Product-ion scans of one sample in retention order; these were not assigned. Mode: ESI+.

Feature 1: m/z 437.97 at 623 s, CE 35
393.94,100.0
420.00,6.0

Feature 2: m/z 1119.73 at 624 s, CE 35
1008.94,100.0

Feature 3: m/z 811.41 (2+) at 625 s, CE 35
308.26,3.1
439.32,2.1
456.22,3.1
666.13,11.4
679.79,23.5
680.49,33.1
722.36,5.3
723.02,10.8
727.73,5.8
728.53,2.4
736.61,100.0
737.49,19.8
788.14,19.7
789.03,4.8
792.75,3.4
793.60,9.4
794.44,2.2
801.66,4.8
994.33,2.8
995.43,3.1
1065.55,6.3
1066.42,4.9
1164.52,14.1
1165.53,12.5
1166.59,2.5
1221.56,6.0
1222.56,5.3
1223.68,2.5

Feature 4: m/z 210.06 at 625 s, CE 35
175.04,6.2
192.92,100.0

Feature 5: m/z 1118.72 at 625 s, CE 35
976.21,100.0

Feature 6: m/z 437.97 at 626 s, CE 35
347.89,1.5
393.97,100.0
419.48,2.4
420.10,5.8

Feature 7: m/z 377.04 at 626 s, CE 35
308.04,32.0
309.10,100.0

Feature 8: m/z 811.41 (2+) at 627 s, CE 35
308.22,2.1
456.25,1.9
665.73,4.2
666.65,8.8
680.13,45.5
681.07,6.7
722.74,11.0
723.89,2.3
727.25,1.9
727.96,3.7
736.67,100.0
737.52,16.3
780.27,1.8
788.19,14.0
788.89,3.8
793.24,5.0
793.92,5.0
802.04,3.1
994.40,3.2
995.40,2.3
1065.52,4.3
1066.47,6.1
1136.64,2.0
1164.53,10.9
1165.53,10.8
1166.53,3.1
1221.50,4.0
1222.51,5.2

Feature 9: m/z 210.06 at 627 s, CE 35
175.05,5.5
192.93,100.0

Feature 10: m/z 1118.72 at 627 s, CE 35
488.44,100.0
529.46,74.9

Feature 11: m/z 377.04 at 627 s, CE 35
307.93,30.2
308.95,100.0

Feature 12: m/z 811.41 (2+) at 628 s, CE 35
308.16,2.3
456.21,1.8
666.25,12.2
667.06,2.2
680.12,54.9
681.03,12.3
722.76,14.4
723.47,3.1
727.73,5.1
728.55,4.1
736.68,100.0
737.47,21.6
788.18,18.1
789.07,4.1
793.51,12.2
801.63,3.8
802.75,1.8
994.38,2.7
995.43,3.6
1065.47,6.3
1066.43,4.2
1067.48,2.1
1164.51,14.1
1165.48,16.1
1166.54,4.2
1221.69,7.0
1222.59,8.0
1223.70,2.4

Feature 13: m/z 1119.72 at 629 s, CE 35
1008.39,64.3
1091.58,100.0

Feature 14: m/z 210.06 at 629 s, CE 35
174.97,6.2
192.93,100.0

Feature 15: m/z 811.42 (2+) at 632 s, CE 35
308.34,2.6
439.19,2.4
666.10,11.6
666.84,4.7
680.15,59.8
681.11,7.3
714.47,1.7
722.67,12.9
723.47,2.1
727.73,3.5
728.54,2.9
736.66,100.0
737.45,29.9
788.26,18.5
788.89,6.2
793.15,4.4
794.00,5.5
801.77,7.9
994.53,3.4
995.44,2.6
1065.45,6.0
1066.49,5.3
1164.49,14.2
1165.56,16.3
1166.52,5.3
1221.51,5.0
1222.56,8.1
1223.59,2.8

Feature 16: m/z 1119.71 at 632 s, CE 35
908.12,100.0

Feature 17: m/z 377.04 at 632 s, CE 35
308.01,25.8
308.97,100.0

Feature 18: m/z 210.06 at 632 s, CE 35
174.93,5.3
192.89,100.0

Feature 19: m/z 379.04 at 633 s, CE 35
310.04,40.8
310.96,100.0

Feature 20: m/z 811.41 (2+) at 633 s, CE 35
308.24,3.9
666.09,15.3
667.06,3.7
671.58,3.1
680.14,66.2
680.95,14.0
722.45,5.9
723.06,14.1
727.75,4.4
728.51,4.4
736.34,53.7
737.01,100.0
737.96,3.8
788.20,19.2
788.97,8.0
793.23,10.8
793.97,6.9
802.14,5.2
994.43,3.8
995.49,4.0
1065.48,7.0
1066.47,7.0
1067.45,2.5
1164.55,16.0
1165.53,16.9
1166.52,5.7
1221.57,6.0
1222.60,6.8

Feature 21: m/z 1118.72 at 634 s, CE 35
391.40,100.0

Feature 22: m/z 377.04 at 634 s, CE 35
308.01,27.7
308.98,100.0

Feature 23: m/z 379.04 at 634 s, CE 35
309.97,32.3
310.95,100.0

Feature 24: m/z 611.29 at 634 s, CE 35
192.14,2.5
195.04,13.6
196.14,6.5
224.22,2.0
236.19,5.8
237.20,4.2
337.20,2.8
365.26,7.5
366.21,13.0
367.35,3.7
368.24,6.2
369.25,10.1
370.24,2.4
397.25,47.6
398.22,100.0
399.28,17.2
414.35,2.3
435.21,2.0
436.22,7.0
437.21,14.2
438.21,2.7
448.36,49.4
449.28,97.1
450.34,18.5
578.21,34.2
579.35,7.1
592.27,4.0
593.28,4.6

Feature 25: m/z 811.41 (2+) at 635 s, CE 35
308.25,3.5
456.24,3.1
666.08,18.5
666.87,3.6
680.07,84.4
681.03,16.9
722.69,21.1
723.45,3.6
727.57,3.9
728.43,5.2
736.33,82.2
737.00,100.0
737.93,4.1
788.20,33.3
789.07,6.7
793.17,11.3
794.11,6.3
802.14,8.5
994.45,5.5
995.59,4.2
1065.45,10.5
1066.56,7.5
1164.54,26.1
1165.51,15.9
1166.61,6.1
1221.48,10.8
1222.51,7.9
1223.55,3.2

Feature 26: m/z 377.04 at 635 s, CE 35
307.94,28.0
308.93,100.0

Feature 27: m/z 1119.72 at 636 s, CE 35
609.53,15.1
834.33,100.0
863.54,75.0

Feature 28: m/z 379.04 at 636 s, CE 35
310.06,37.7
310.97,100.0

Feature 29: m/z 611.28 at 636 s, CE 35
174.17,2.4
195.07,11.4
196.10,6.4
236.30,5.3
237.14,4.4
334.19,1.8
365.19,5.5
366.26,11.9
367.22,5.5
368.23,7.0
369.20,10.8
397.25,44.3
398.25,99.0
399.31,16.7
405.29,2.0
435.23,2.9
436.20,7.2
437.21,12.9
438.30,2.0
448.23,45.4
449.23,100.0
450.19,19.6
561.20,1.9
577.39,2.4
578.30,32.4
579.27,9.1
592.28,2.8
593.39,5.1

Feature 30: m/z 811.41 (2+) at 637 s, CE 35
308.19,2.6
439.27,1.8
666.15,11.8
667.04,2.1
679.79,25.0
680.48,32.6
681.50,1.9
722.62,11.8
723.52,3.1
727.68,4.5
735.99,2.5
736.61,100.0
737.45,17.1
780.45,1.9
788.13,17.4
788.89,4.8
792.74,2.3
793.59,8.3
801.65,5.4
994.46,3.2
995.54,2.5
1065.50,7.8
1066.50,4.3
1164.51,16.6
1165.51,10.7
1166.66,3.5
1221.60,6.6
1222.55,4.9

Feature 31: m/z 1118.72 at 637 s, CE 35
682.35,90.8
888.30,100.0

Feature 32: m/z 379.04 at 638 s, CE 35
310.05,38.4
310.99,100.0

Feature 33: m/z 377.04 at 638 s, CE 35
308.01,28.8
309.08,100.0

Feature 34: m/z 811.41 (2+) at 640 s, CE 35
308.28,3.1
456.30,1.9
555.40,1.8
626.36,1.8
666.23,17.6
667.05,6.5
680.18,55.5
680.98,13.9
722.70,15.4
723.61,2.1
728.01,5.5
736.68,100.0
737.46,30.1
788.44,26.9
793.32,6.2
794.20,6.4
801.75,3.5
994.45,2.4
995.46,2.7
1065.53,6.5
1066.48,5.2
1067.38,2.2
1164.47,14.3
1165.55,15.8
1166.52,5.7
1221.55,4.7
1222.64,8.7
1223.72,2.7

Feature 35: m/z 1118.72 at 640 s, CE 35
666.05,54.0
667.27,100.0

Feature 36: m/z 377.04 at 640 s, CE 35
308.00,28.8
309.03,100.0

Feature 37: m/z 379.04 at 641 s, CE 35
310.07,39.8
310.98,100.0

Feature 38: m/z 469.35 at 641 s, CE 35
214.25,1.7
235.44,5.5
241.32,2.8
249.30,2.5
264.08,1.5
309.06,2.0
320.04,6.2
335.13,1.5
338.96,7.3
340.16,11.0
341.26,1.6
357.11,9.8
359.11,13.5
374.98,3.6
376.03,6.7
377.13,15.4
394.31,2.8
422.65,7.2
424.25,3.0
424.93,4.2
433.37,4.1
438.05,2.6
440.81,3.6
450.45,9.4
451.13,100.0
452.16,3.7
453.46,3.9
459.57,3.5

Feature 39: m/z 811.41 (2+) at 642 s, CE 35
308.19,3.2
439.33,1.8
456.31,2.1
666.17,14.3
667.00,5.0
671.08,2.1
680.17,53.2
680.99,11.2
722.69,16.0
723.40,2.8
727.83,5.9
736.66,100.0
737.48,29.1
788.23,15.2
788.97,7.8
793.11,6.6
793.97,4.9
801.82,3.8
802.58,1.6
994.41,3.7
995.64,3.1
1065.57,6.6
1066.59,4.6
1164.54,14.0
1165.55,14.3
1166.58,4.1
1221.54,4.7
1222.55,6.3

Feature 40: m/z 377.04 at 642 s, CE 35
307.98,33.8
308.98,100.0
358.96,1.1

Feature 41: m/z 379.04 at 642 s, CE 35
309.97,31.6
310.95,100.0

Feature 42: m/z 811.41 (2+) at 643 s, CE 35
308.28,3.9
439.10,1.9
456.16,2.4
666.10,13.2
666.97,2.4
680.19,54.4
680.97,13.3
722.71,13.7
723.47,2.8
727.69,4.6
728.35,2.9
736.33,39.7
737.07,100.0
788.22,17.7
788.95,5.5
793.22,6.6
794.05,6.0
801.82,4.7
994.36,3.8
995.58,4.0
1065.49,9.0
1066.54,5.1
1164.53,14.8
1165.55,16.2
1166.65,4.3
1221.62,7.2
1222.60,7.5
1223.68,1.9

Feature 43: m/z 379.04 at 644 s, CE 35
309.99,33.9
311.00,100.0

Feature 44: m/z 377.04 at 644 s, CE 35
307.98,28.9
308.98,100.0

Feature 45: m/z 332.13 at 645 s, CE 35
108.22,2.4
136.08,1.7
152.19,6.6
170.12,7.7
314.14,100.0

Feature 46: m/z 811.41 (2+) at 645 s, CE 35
308.32,3.7
421.30,2.3
456.15,4.0
538.22,2.4
666.09,20.0
666.93,3.7
679.86,46.1
680.48,48.4
722.60,18.4
723.47,5.2
728.04,7.6
736.32,94.2
736.98,100.0
737.93,2.8
787.80,15.5
788.56,19.5
793.23,9.1
794.07,5.7
801.64,10.8
994.29,5.4
995.43,4.2
1065.47,11.9
1066.49,8.5
1164.58,27.2
1165.58,17.1
1166.65,6.4
1221.61,9.3
1222.57,7.1

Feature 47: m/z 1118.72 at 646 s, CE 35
877.00,100.0

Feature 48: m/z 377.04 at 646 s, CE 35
308.00,29.8
308.98,100.0
359.12,1.3

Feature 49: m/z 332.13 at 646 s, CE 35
108.22,3.0
136.11,2.0
152.13,6.8
170.15,8.9
314.15,100.0

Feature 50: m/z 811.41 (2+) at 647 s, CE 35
308.31,2.3
439.14,2.3
538.22,2.1
666.25,14.6
667.00,4.3
680.22,51.9
680.94,15.7
722.40,3.8
723.11,12.3
727.98,7.5
736.81,100.0
737.56,23.2
787.97,3.6
788.62,16.6
793.27,4.7
794.15,7.3
802.02,7.0
994.55,5.0
995.55,3.7
1065.40,3.9
1066.49,6.6
1164.49,10.0
1165.51,17.5
1166.64,7.0
1221.53,3.5
1222.64,6.0
1223.68,3.2
1359.57,1.7

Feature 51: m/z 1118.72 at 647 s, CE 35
650.22,18.0
668.45,37.8
748.75,50.1
1091.44,100.0
1100.97,52.9
